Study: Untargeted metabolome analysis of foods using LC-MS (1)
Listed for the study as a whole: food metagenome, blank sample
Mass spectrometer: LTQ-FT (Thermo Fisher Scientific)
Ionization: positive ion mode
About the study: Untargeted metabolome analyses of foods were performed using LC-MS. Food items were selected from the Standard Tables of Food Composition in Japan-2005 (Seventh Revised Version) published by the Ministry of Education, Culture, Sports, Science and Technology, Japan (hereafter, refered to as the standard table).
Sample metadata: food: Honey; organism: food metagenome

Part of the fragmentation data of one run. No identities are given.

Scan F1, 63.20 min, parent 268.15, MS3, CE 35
mz,intensity
212.178,100
252.034,6
252.664,2

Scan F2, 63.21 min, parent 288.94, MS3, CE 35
mz,intensity
126.949,42
145.334,26
198.951,44
205.014,37
253.126,33
261.228,100
271.125,74

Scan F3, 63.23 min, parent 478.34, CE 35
mz,intensity
340.394,6
442.321,17
460.427,100

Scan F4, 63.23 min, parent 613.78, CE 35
mz,intensity
368.072,41
429.108,99
433.415,32
515.322,29
528.241,40
532.124,33
540.380,36
553.429,39
555.115,42
580.714,24
584.641,34
591.715,26
595.143,100
604.821,63

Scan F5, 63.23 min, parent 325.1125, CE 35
mz,intensity
212.243,3
214.995,4
227.993,4
232.860,3
236.126,13
253.975,5
259.778,7
268.218,19
269.278,100
270.272,16
272.031,11
289.861,39
307.236,6
308.252,25

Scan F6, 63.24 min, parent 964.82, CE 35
mz,intensity
719.427,60
856.070,27
884.413,100
946.427,33
947.520,42

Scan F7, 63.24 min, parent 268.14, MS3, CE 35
mz,intensity
212.147,100
252.146,3

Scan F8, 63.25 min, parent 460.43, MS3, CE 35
mz,intensity
206.102,15
218.123,3
322.419,3
340.419,26
364.175,2
382.439,6
394.263,3
406.617,3
424.457,12
442.428,100

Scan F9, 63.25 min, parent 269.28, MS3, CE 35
mz,intensity
121.755,2
212.178,35
213.062,100
241.413,3
253.149,15

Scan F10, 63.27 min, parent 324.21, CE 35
mz,intensity
212.058,3
268.145,100

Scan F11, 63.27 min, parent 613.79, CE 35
mz,intensity
307.225,16
353.325,24
354.261,20
433.254,34
524.319,100
553.576,34
578.832,24
595.062,39

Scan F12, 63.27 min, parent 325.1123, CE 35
mz,intensity
151.158,8
185.094,7
224.046,6
236.009,8
254.068,19
258.285,9
267.151,6
268.253,17
269.151,95
270.223,39
272.279,23
280.052,6
289.930,94
308.121,100

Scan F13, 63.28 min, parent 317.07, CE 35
mz,intensity
253.215,2
271.194,12
299.177,9
302.061,100
303.106,9

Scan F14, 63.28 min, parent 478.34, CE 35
mz,intensity
340.356,5
424.817,4
442.354,21
460.448,100

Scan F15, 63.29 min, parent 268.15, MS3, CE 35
mz,intensity
212.045,100
252.083,8

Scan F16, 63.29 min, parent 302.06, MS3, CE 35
mz,intensity
93.143,4
168.960,6
205.091,5
218.024,4
228.095,83
246.228,6
256.121,28
257.101,11
267.216,11
273.270,28
274.178,66
284.473,19
285.107,100
288.495,8

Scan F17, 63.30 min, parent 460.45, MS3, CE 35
mz,intensity
206.034,5
322.448,6
340.472,28
382.374,12
406.608,8
424.442,25
442.292,100
454.112,6

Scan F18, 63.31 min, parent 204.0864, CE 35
mz,intensity
95.949,21
96.918,2
114.003,66
125.975,23
127.002,3
137.964,31
143.996,15
149.979,10
156.036,17
161.950,3
167.996,100
186.030,31

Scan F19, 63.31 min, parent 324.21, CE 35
mz,intensity
212.105,5
268.185,100
306.343,3

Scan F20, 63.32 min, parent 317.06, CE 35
mz,intensity
243.208,3
271.188,11
299.068,2
302.109,100
303.125,9

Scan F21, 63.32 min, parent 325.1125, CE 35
mz,intensity
144.892,9
213.088,14
214.980,7
232.939,8
236.014,18
257.974,12
259.787,12
268.160,64
269.251,80
270.259,20
271.987,36
289.764,100
308.090,65
317.237,17

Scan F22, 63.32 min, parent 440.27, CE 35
mz,intensity
250.012,27
278.205,17
285.191,20
291.703,41
325.945,31
332.101,15
335.162,16
350.422,35
395.472,15
404.672,55
408.991,16
422.368,65
423.417,100
431.204,34

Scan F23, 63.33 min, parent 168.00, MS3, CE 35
mz,intensity
80.959,3
84.046,4
97.939,6
98.994,3
109.965,100
121.960,18
126.066,62
126.818,25
137.923,52
140.012,9
150.124,46

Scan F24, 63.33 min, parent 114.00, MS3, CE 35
mz,intensity
95.857,100

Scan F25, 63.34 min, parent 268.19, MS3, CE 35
mz,intensity
212.033,100
252.149,4

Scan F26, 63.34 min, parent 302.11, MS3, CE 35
mz,intensity
123.139,5
141.979,6
167.936,9
169.095,5
228.092,64
229.183,16
231.132,6
239.210,3
245.987,6
256.226,22
273.146,46
274.061,37
284.031,20
285.130,100

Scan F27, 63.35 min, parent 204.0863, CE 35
mz,intensity
95.998,17
96.977,2
114.026,67
122.053,2
125.935,27
126.945,2
137.994,29
143.903,16
144.987,2
150.071,7
155.990,18
161.958,2
167.995,100
186.031,38

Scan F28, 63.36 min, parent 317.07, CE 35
mz,intensity
271.219,7
299.269,4
302.106,100
303.106,6

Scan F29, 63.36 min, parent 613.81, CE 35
mz,intensity
338.926,37
402.367,36
433.421,46
442.692,100
468.512,23
499.341,32
504.354,32
510.226,23
511.163,27
554.020,23
558.323,27
594.962,96
597.303,59
597.960,23

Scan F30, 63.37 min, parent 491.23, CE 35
mz,intensity
245.118,7
341.306,13
369.290,20
385.313,25
395.143,8
400.855,11
411.307,20
413.116,8
421.806,10
429.248,20
437.322,11
455.161,36
473.239,100
474.181,15

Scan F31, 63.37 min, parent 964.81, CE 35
mz,intensity
327.858,65
590.409,26
655.975,75
783.593,37
787.700,67
816.094,100
827.452,58
847.455,57
861.922,22
906.956,28

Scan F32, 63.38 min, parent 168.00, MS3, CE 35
mz,intensity
93.999,4
108.968,3
110.023,100
122.044,4
125.909,80
126.951,19
138.043,21
140.209,7
150.044,100

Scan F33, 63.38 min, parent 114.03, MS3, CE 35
mz,intensity
72.096,2
95.944,100

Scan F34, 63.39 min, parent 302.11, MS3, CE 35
mz,intensity
167.764,5
168.957,9
170.110,4
228.111,64
229.197,7
231.076,14
246.093,12
256.125,26
257.108,6
273.156,28
274.103,50
284.180,21
285.222,100
286.245,7

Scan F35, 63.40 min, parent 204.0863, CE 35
mz,intensity
95.934,14
113.972,68
125.989,19
126.989,3
137.966,30
144.012,16
144.946,2
149.947,11
156.025,16
167.917,100
186.043,36

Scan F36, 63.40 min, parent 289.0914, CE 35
mz,intensity
127.036,60
145.009,13
161.087,27
180.907,6
193.138,6
195.046,12
199.110,12
201.170,6
223.115,5
225.060,5
242.992,20
253.011,51
270.993,100
280.075,29

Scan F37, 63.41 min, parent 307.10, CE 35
mz,intensity
145.074,60
181.008,12
182.116,7
187.094,8
207.258,9
210.810,10
219.191,30
224.978,7
249.122,7
260.823,28
271.005,64
279.074,11
289.173,100
297.696,21

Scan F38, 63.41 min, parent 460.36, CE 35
mz,intensity
267.285,33
305.125,50
332.366,30
350.332,28
353.411,43
362.164,94
370.232,96
373.222,38
374.104,90
378.215,28
424.392,100
429.096,59
442.419,65
451.268,26

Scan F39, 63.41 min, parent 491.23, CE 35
mz,intensity
341.658,32
369.094,24
380.044,51
385.093,100
411.368,33
413.371,27
429.440,48
430.946,21
433.532,30
437.178,27
446.238,57
450.333,20
455.018,36
473.264,84

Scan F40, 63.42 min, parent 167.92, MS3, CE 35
mz,intensity
68.867,2
99.093,2
107.989,3
109.818,100
122.075,10
124.281,6
125.990,82
127.055,18
137.863,21
150.062,69

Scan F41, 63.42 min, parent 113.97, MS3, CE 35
mz,intensity
95.943,100

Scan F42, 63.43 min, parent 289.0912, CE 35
mz,intensity
126.873,34
145.050,14
160.935,29
169.014,13
180.849,9
199.990,11
223.091,14
235.047,12
243.105,55
247.128,10
253.129,21
271.049,100
273.342,11
280.182,21

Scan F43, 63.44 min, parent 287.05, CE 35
mz,intensity
120.956,9
144.996,15
152.945,25
164.999,35
203.099,10
213.130,58
222.951,9
231.194,11
241.096,53
251.203,12
258.163,21
259.155,35
269.159,100
270.146,20

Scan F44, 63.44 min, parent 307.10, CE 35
mz,intensity
126.967,8
144.967,51
162.888,5
180.894,3
192.871,4
208.978,4
242.900,5
248.900,5
252.922,3
261.112,22
263.011,6
265.297,5
271.107,22
289.026,100

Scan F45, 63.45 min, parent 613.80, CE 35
mz,intensity
412.922,49
460.206,24
465.241,16
523.051,86
577.501,38
583.135,100
596.351,48

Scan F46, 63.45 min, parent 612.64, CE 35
mz,intensity
244.151,19
361.165,22
440.725,19
445.339,22
492.405,25
514.423,21
522.812,36
549.392,24
576.097,22
581.248,33
593.358,31
594.426,26
595.255,100
598.844,20

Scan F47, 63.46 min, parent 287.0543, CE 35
mz,intensity
153.057,16
161.157,10
165.024,100
170.016,15
207.147,14
212.968,56
231.009,69
233.184,14
241.063,38
243.218,15
258.072,19
258.989,25
268.092,19
269.166,46

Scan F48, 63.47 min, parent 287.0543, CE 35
mz,intensity
127.017,56
144.871,14
161.007,16
182.004,5
187.203,5
199.012,9
211.173,10
223.192,16
228.959,7
243.087,36
253.011,31
261.284,12
271.044,100
280.195,16

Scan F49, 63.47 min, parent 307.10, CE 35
mz,intensity
144.992,36
211.012,5
241.187,12
242.939,5
247.024,5
260.872,18
263.243,6
265.104,11
271.107,12
272.023,5
278.990,7
289.029,100
290.093,9
298.060,5

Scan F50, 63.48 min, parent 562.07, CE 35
mz,intensity
272.106,96
366.069,28
367.292,22
431.319,78
459.318,21
460.253,28
461.397,31
467.692,13
480.427,40
513.390,48
524.976,17
527.123,29
544.255,100
554.052,48

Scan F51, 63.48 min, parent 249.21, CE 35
mz,intensity
101.034,12
114.908,36
116.920,4
150.868,4
158.937,4
171.053,2
172.867,100
175.013,3
207.183,4
218.829,2
221.136,3
222.052,4
230.977,22
231.961,2

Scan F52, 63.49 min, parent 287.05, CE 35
mz,intensity
120.951,15
132.976,20
153.030,39
164.962,87
197.079,25
213.134,92
214.070,16
231.160,48
241.084,100
257.029,13
258.167,59
259.055,33
269.077,100
270.247,14

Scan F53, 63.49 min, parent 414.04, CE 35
mz,intensity
227.158,5
254.867,3
257.014,3
287.191,3
294.045,15
301.319,5
306.052,3
324.091,100
325.270,6
341.212,3
365.294,3
368.063,3
395.190,27
396.090,17

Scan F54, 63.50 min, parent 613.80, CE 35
mz,intensity
234.064,56
364.226,26
433.095,58
434.283,30
467.292,28
509.417,27
523.218,50
554.435,27
558.101,43
577.126,38
584.029,27
595.361,100
596.311,34
598.456,49

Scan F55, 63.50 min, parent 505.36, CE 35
mz,intensity
352.201,7
356.143,8
370.302,9
414.435,11
415.228,8
433.041,15
439.077,9
445.236,7
447.358,7
450.984,32
451.655,21
463.829,20
469.320,93
487.139,100

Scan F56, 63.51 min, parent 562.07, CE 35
mz,intensity
209.268,89
216.912,58
218.162,65
390.075,83
427.263,40
443.515,42
445.286,49
495.738,51
512.963,57
515.365,45
527.374,80
544.996,61
547.095,75
552.863,100

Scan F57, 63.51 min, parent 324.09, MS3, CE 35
mz,intensity
203.998,16
216.133,30
227.526,29
233.333,21
233.990,100
257.573,6
269.434,26
287.784,95
288.422,26
294.067,24
299.167,12
305.891,70

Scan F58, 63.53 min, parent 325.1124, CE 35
mz,intensity
127.093,3
144.843,6
162.821,8
217.101,3
228.945,3
235.256,3
247.117,3
252.863,7
258.859,10
268.217,56
269.172,46
271.033,20
288.940,100
307.167,18

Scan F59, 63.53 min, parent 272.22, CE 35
mz,intensity
143.014,47
166.979,8
168.161,6
169.041,8
184.897,11
219.036,58
222.884,9
235.872,10
237.134,100
244.198,7
245.276,5
254.123,37
254.930,28
263.046,12

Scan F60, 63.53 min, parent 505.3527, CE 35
mz,intensity
305.238,18
309.343,8
330.920,5
371.141,7
384.908,18
395.292,9
411.767,17
429.112,8
445.078,9
451.373,18
469.471,22
475.351,9
486.491,22
487.316,100

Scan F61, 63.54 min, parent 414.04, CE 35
mz,intensity
271.257,8
293.975,6
297.084,9
301.083,28
311.190,9
324.059,76
325.221,11
341.162,8
353.203,10
355.364,8
377.285,7
382.878,8
395.269,100
396.175,51

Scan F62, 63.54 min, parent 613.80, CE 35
mz,intensity
316.170,23
325.110,33
407.244,35
410.107,42
416.115,21
427.317,32
480.867,23
553.685,44
585.926,42
589.950,26
595.331,100
596.250,77
597.407,23
600.156,24

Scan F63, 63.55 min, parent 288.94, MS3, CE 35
mz,intensity
108.872,48
126.962,14
170.857,42
213.301,54
243.139,10
252.995,41
259.095,55
271.299,100

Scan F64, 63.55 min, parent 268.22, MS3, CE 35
mz,intensity
212.145,100
252.230,4

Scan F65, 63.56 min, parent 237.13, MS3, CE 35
mz,intensity
73.537,58
121.130,38
126.891,54
144.966,100
161.275,81
169.005,62
175.326,46
218.989,42

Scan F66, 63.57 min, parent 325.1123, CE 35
mz,intensity
126.946,6
144.827,5
162.999,10
212.260,3
229.127,3
240.800,3
252.996,9
268.165,100
269.211,60
271.062,22
286.986,2
288.294,7
288.927,88
307.084,32

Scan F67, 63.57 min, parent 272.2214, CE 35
mz,intensity
143.010,28
166.958,12
182.212,7
191.061,30
218.970,46
223.092,7
226.251,6
227.084,9
236.179,17
237.079,100
244.182,17
254.137,47
255.036,36
263.249,10

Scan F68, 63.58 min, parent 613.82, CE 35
mz,intensity
326.845,10
345.942,24
357.158,14
433.115,11
443.199,10
470.300,48
513.557,31
537.805,73
570.231,20
577.117,35
578.310,49
581.007,47
595.505,75
596.612,100

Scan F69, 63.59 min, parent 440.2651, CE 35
mz,intensity
191.157,36
250.948,19
278.229,37
281.251,26
288.933,24
343.137,33
355.237,15
368.814,48
376.787,20
381.141,62
392.208,30
395.983,92
422.256,100
430.725,70

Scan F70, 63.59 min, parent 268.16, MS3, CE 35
mz,intensity
212.153,100
225.257,4

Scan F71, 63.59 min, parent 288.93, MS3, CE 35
mz,intensity
84.869,91
99.170,80
127.154,100
202.222,83
223.234,95
243.054,54

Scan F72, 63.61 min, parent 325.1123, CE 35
mz,intensity
144.886,3
162.898,5
212.053,3
253.054,4
258.893,5
268.204,100
269.203,30
271.105,10
288.834,61
307.073,16

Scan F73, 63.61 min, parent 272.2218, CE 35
mz,intensity
120.990,6
142.986,42
152.057,9
167.089,10
169.092,14
219.092,100
228.209,8
229.216,6
233.125,11
236.126,30
237.065,82
244.289,16
254.110,46
254.953,45

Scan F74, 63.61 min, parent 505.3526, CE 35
mz,intensity
204.960,13
278.261,9
325.288,12
385.066,24
389.178,13
414.910,21
433.260,14
445.042,29
457.170,24
469.251,92
473.235,16
477.240,10
487.313,100
496.403,9

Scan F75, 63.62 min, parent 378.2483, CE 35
mz,intensity
144.937,33
163.073,36
305.088,27
320.267,34
332.774,29
337.067,30
341.873,54
342.657,60
343.365,36
348.264,26
359.907,80
360.693,74
361.324,100
369.796,25

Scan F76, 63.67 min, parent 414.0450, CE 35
mz,intensity
240.243,7
267.202,6
271.154,7
282.168,11
294.045,37
324.008,100
325.945,8
352.324,9
354.996,9
359.141,6
377.037,6
378.345,6
395.229,53
396.108,35

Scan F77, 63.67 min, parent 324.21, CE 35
mz,intensity
212.092,3
268.218,100
306.131,2

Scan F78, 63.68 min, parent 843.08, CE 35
mz,intensity
493.540,11
519.055,13
523.567,31
574.455,21
628.334,34
680.250,47
741.862,26
756.123,20
769.902,16
788.272,27
797.566,33
806.332,15
825.308,32
830.579,100

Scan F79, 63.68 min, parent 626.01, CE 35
mz,intensity
341.086,19
359.076,17
461.127,16
505.261,14
535.286,14
541.060,17
543.073,14
570.008,34
590.314,17
597.306,23
598.245,41
607.305,34
608.349,100
612.137,52

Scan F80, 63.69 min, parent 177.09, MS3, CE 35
mz,intensity
105.283,2
116.926,7
144.944,100
148.885,10
159.102,2
162.510,5

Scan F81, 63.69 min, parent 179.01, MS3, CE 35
mz,intensity
150.987,100

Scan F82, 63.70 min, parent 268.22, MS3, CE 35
mz,intensity
212.124,100
252.169,7

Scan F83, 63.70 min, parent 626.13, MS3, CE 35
mz,intensity
311.998,18
340.280,29
341.188,75
341.930,27
480.798,25
492.212,28
499.916,43
538.972,70
542.149,45
552.860,20
568.959,100
569.608,61
597.497,64
599.237,53

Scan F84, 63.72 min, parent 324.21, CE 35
mz,intensity
212.133,3
268.244,100

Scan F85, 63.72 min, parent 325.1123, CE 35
mz,intensity
163.988,17
236.107,8
258.039,8
259.199,8
259.944,25
263.307,16
270.115,14
289.014,17
290.054,88
298.264,25
307.211,10
308.318,100
309.150,8
318.255,11

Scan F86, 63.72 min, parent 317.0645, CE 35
mz,intensity
188.993,3
302.045,100
303.196,9

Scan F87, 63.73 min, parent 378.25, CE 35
mz,intensity
108.993,15
175.216,13
216.893,15
237.100,19
249.124,33
278.164,17
288.106,50
288.834,20
307.283,16
342.889,66
358.400,19
360.233,100
361.139,73
368.970,54

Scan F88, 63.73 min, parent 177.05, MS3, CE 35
mz,intensity
116.798,17
121.092,3
144.889,100
149.035,17

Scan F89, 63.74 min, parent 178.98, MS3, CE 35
mz,intensity
69.063,31
110.895,23
150.962,100

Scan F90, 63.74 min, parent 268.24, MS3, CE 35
mz,intensity
212.133,100
252.150,4

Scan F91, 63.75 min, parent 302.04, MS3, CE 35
mz,intensity
133.997,5
169.039,13
203.183,4
228.158,72
229.074,8
230.912,13
245.182,5
246.172,15
256.027,41
257.230,11
273.049,26
274.106,47
284.231,14
285.152,100
